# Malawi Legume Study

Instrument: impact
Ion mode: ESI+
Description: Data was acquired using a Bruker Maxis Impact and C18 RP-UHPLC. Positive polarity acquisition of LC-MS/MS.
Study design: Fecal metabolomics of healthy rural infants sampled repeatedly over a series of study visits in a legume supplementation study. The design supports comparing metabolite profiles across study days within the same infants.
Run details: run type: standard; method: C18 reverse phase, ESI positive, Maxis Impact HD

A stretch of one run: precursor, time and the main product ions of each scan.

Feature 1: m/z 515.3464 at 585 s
- 25–60 %: 513.350 513.113 512.830 512.355 512.193 474.990 464.975 461.340 454.349 444.192 424.934 424.284 411.270 355.944 337.113 332.846 331.228 300.976 282.139 279.967 263.955 253.112 252.134 233.030 226.954 187.992 162.993 106.963 105.013 101.060
- > 60 %: 512.509 512.295 469.304 399.936 285.145 195.981

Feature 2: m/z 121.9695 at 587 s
- ≤ 5 %: 94.066
- 5–25 %: 82.072
- > 60 %: 121.966

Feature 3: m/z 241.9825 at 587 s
- 5–25 %: 226.183 195.970 190.996 184.037
- 25–60 %: 213.975 175.962 172.980 162.100 153.965 135.052 107.967 85.100
- > 60 %: 90.976

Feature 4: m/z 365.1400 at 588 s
- ≤ 5 %: 363.223 363.175 363.115 328.991 316.957 307.257 292.138 284.289 279.126 263.160 254.119 252.888 249.116 247.119 244.105 239.101 238.972 230.052 227.947 222.988 211.095 165.089 163.077 162.993 161.129 155.104 135.004 126.027 124.070 87.976
- 5–25 %: 226.955 158.965 90.978
- > 60 %: 365.138

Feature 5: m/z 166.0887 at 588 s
- ≤ 5 %: 150.068 136.084 121.977 108.058 85.042 84.044
- 5–25 %: 148.090 125.080
- > 60 %: 124.088

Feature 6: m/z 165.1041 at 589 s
- ≤ 5 %: 150.067 147.092 126.151 123.094 107.058 107.039 84.004 81.041 80.951
- 5–25 %: 148.088 125.077
- > 60 %: 124.088

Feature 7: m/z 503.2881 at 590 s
- ≤ 5 %: 466.311 458.302 389.902 268.075 227.962 209.086 160.974 151.978 148.010 135.004 101.072
- 5–25 %: 501.351 501.197 457.266 437.257 388.855 367.110 365.143 337.102 318.997 309.064 295.164 264.933 230.988 227.019 226.945 191.090 190.024 184.890 179.108 163.002 152.972 147.016 123.080 123.049
- > 60 %: 503.292

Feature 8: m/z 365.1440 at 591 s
- ≤ 5 %: 363.171 357.123 349.891 347.152 309.138 307.113 295.010 267.984 266.077 263.126 253.933 235.050 231.066 229.083 227.955 219.059 219.003 209.128 203.013 196.936 184.907 183.136 172.990 159.974 104.047 95.105 87.973 80.940
- 5–25 %: 363.217 226.957 158.967 90.978
- > 60 %: 365.141

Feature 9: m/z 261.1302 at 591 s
- ≤ 5 %: 259.116 246.150 244.025 234.183 211.078 201.102 191.971 134.999 119.062 87.975
- 5–25 %: 178.130 158.965 149.063 148.010 126.028 90.977
- > 60 %: 261.133

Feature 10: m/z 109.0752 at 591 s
- 5–25 %: 87.008
- > 60 %: 109.078

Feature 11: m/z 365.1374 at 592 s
- ≤ 5 %: 363.269 363.220 363.143 327.000 318.959 305.169 298.796 276.014 252.970 243.030 237.115 235.134 231.063 227.949 226.887 220.102 193.087 181.085 179.070 162.998 159.945 152.967 151.073 148.934 147.018 146.055 137.058 123.044 104.038 92.982 91.978 87.978
- 5–25 %: 226.952 158.967 90.977
- > 60 %: 365.139

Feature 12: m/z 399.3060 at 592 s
- 25–60 %: 397.465 397.297 353.230 333.095 316.979 293.135 287.124 285.109 269.119 263.120 261.068 260.996 255.091 243.947 241.981 239.126 237.111 226.957 215.053 212.994 195.004 190.899 177.013 162.996 135.109 99.071 80.949
- > 60 %: 397.257 397.197 235.970 233.033

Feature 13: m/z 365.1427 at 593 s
- ≤ 5 %: 363.196 363.142 319.881 316.863 308.144 298.968 297.080 296.997 295.022 293.164 268.162 267.120 251.088 242.090 236.973 232.090 231.008 230.986 228.961 227.957 219.058 215.105 193.987 191.014 189.996 184.893 170.025 163.002 108.986 86.096 82.938
- 5–25 %: 321.921 226.954 158.967 90.977
- > 60 %: 365.140

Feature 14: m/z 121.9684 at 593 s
- 5–25 %: 105.043 98.953 95.060 82.068
- > 60 %: 121.966

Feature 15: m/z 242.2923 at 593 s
- 25–60 %: 240.090 225.117 218.000 217.246 185.112 181.081 105.002 87.978
- > 60 %: 184.999 107.968 90.976

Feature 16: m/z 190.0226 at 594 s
- 5–25 %: 164.005 161.111 150.118 150.094 149.935 149.112 149.074 148.086 148.010 147.054 147.014 127.049 125.073 123.017 122.065 122.019 105.069 105.004 95.061 93.057
- > 60 %: 104.009 87.977

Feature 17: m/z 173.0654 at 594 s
- 5–25 %: 134.096 104.071
- > 60 %: 130.062

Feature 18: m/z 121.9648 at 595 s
- 5–25 %: 112.889 95.063 81.044
- > 60 %: 121.967

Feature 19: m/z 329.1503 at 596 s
- 5–25 %: 327.193 327.151 283.240 269.138 267.128 259.121 255.131 253.104 230.152 213.981 207.095 199.073 198.084 195.972 192.019 186.987 169.036 162.017 158.970 134.999 133.084 125.096 123.038
- 25–60 %: 327.250 283.155 207.125 165.115 149.058 137.059
- > 60 %: 90.976

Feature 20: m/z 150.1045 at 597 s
- ≤ 5 %: 136.101 133.078 127.056 122.087 109.069 108.080 90.979
- 5–25 %: 134.086 132.033 124.092 123.092 110.085 82.947 80.950
- > 60 %: 150.105

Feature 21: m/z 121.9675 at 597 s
- ≤ 5 %: 114.984 98.952 94.050 82.062
- 5–25 %: 107.059 83.058
- > 60 %: 121.966

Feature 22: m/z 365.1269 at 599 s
- 5–25 %: 363.265 363.217 363.135 362.386 360.732 338.136 325.083 307.185 301.012 299.060 295.881 293.138 284.018 263.122 255.061 252.870 245.113 236.887 235.983 231.103 228.961 227.956 226.878 223.092 195.981 192.025 190.103 184.893 162.971 158.937 152.965 151.096 124.159
- > 60 %: 226.952 158.965 90.977

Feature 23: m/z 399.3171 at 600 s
- ≤ 5 %: 397.180 395.751 329.928 311.293 290.095 283.125 280.118 263.196 252.129 232.121 231.061 227.959 226.958 226.927 213.989 211.096 195.971 173.071 167.068 162.997 162.044 154.990 133.086 125.012 123.043 104.009 101.075
- 5–25 %: 397.301 397.210 356.087 250.040 190.012 184.892 175.961 147.014
- > 60 %: 399.313

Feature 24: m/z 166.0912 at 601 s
- ≤ 5 %: 107.058 85.040 84.043 80.946
- 5–25 %: 148.090 125.084 83.063
- > 60 %: 124.088

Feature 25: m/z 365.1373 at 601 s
- ≤ 5 %: 363.286 363.263 363.218 363.183 333.203 308.149 297.133 296.150 293.291 263.188 252.876 244.107 243.093 234.828 231.099 230.986 227.116 227.030 223.169 218.928 206.900 198.025 193.084 184.885 163.002 161.019 125.060 123.032 111.006 107.964 104.010 90.930
- 5–25 %: 226.954 158.964 90.977
- > 60 %: 365.140

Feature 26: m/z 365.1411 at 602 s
- ≤ 5 %: 363.291 363.049 320.867 316.957 309.172 304.173 297.173 296.779 295.065 267.125 266.034 252.868 237.099 231.096 230.988 227.113 226.906 223.095 216.929 197.980 193.084 190.135 186.885 184.895 177.094 168.997 163.013 158.941 129.990 125.129 121.105 105.005
- 5–25 %: 226.953 158.966 90.977
- > 60 %: 365.138

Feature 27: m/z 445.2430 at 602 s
- ≤ 5 %: 443.214 399.242 397.002 389.177 384.170 381.209 333.115 305.136 301.107 299.234 296.163 293.134 289.129 287.143 272.972 242.923 233.074 226.944 206.884 205.115 197.082 181.084 170.035 161.097 157.103 100.113
- 5–25 %: 443.258 390.206 331.955 235.026 230.020 195.971 147.017 80.952
- 25–60 %: 443.339
- > 60 %: 445.243

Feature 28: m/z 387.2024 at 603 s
- ≤ 5 %: 358.930 358.240 321.139 267.140 233.031 220.961 192.979 151.012
- 5–25 %: 385.220 342.986 341.190 327.201 325.175 319.157 317.205 315.186 311.147 259.005 255.141 255.119 241.983 241.116 218.931 216.923 193.931 191.016 184.874 181.086 176.152 169.037 168.042 158.970 101.070 87.977
- 25–60 %: 385.261
- > 60 %: 387.204

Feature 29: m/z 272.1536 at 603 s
- ≤ 5 %: 174.102
- 5–25 %: 270.321 270.283 255.158 232.130 231.142 231.103 215.976 214.144 189.114 173.084 149.074 134.981 124.085 101.114
- 25–60 %: 230.141
- > 60 %: 272.150

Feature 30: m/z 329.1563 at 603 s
- 5–25 %: 327.387 327.239 323.248 286.988 269.133 254.117 241.122 237.072 195.035 194.074 192.092 191.005 190.093 177.075 176.040 167.104 165.015 158.958 149.056 148.088 148.009 125.020 120.078 107.967 95.044 88.980 87.980
- 25–60 %: 283.158 263.956 208.128 207.128 195.969 137.059 124.088
- > 60 %: 90.976

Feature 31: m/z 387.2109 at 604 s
- ≤ 5 %: 385.344 381.697 380.311 358.167 357.213 341.959 318.908 302.160 279.125 258.973 255.138 233.040 219.025 218.918 197.079 191.138 190.975 190.027 184.888 172.984 153.052 122.019
- 5–25 %: 385.300 385.185 341.213 317.172 205.028 202.187 191.019 173.008 169.036 168.994 147.012 142.869
- 25–60 %: 385.256
- > 60 %: 387.205

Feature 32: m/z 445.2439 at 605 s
- ≤ 5 %: 443.237 411.206 376.252 353.239 335.046 319.215 299.950 296.086 285.137 277.066 263.960 255.107 254.149 243.956 232.989 232.003 226.953 200.952 195.966 179.080 172.990 170.032 165.016 148.052 147.016 139.068 129.041 87.978 80.952
- 5–25 %: 443.295 400.239 399.245 371.159 259.038
- 25–60 %: 443.338
- > 60 %: 445.243

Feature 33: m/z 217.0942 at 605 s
- 5–25 %: 200.122 182.895 160.096 158.960 136.089 124.087 115.053
- > 60 %: 90.977 80.949

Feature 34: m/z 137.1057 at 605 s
- 5–25 %: 121.085 109.073 96.074 79.019
- > 60 %: 137.108

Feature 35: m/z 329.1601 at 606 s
- ≤ 5 %: 327.145 269.132 263.042 263.015 259.126 255.084 228.148 195.969 165.113 152.969
- 5–25 %: 327.250 326.818 295.193 287.978 283.157 281.179 263.965 262.025 240.276 191.014 175.095 87.045
- 25–60 %: 158.964 90.977
- > 60 %: 329.157

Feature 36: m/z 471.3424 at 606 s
- 5–25 %: 426.298 386.051 349.170 342.099 335.190 295.888 295.867 275.030 261.149 257.049 238.225 232.987 232.905 192.015 184.893 135.003 101.072
- 25–60 %: 469.370 469.323 430.270 404.986 400.985 395.202 343.252 336.935 321.207 293.903 281.068 259.007 235.102 234.020 226.949 223.143 175.031 87.020
- > 60 %: 337.109

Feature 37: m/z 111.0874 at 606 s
- 25–60 %: 107.012 106.017 88.009
- > 60 %: 97.010

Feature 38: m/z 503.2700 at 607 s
- 25–60 %: 500.386 474.032 473.201 457.281 434.978 429.791 390.034 375.170 368.996 365.143 320.834 318.869 317.970 299.988 298.973 289.982 265.971 255.125 252.881 251.092 235.959 234.046 227.953 217.079 206.910 191.036 170.031 163.082 158.970 155.061 147.018
- > 60 %: 501.357 234.019 233.001 135.002 104.005

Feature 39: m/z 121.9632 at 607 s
- ≤ 5 %: 106.061 98.959
- 5–25 %: 103.958
- > 60 %: 121.967

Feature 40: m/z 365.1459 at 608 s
- 5–25 %: 363.251 363.177 363.147 363.031 305.195 305.138 299.015 295.195 295.095 275.118 249.107 228.955 221.117 217.037 209.125 195.975 168.040 162.998 160.963 148.937 140.974 135.035
- 25–60 %: 243.105
- > 60 %: 226.951 158.965 90.976
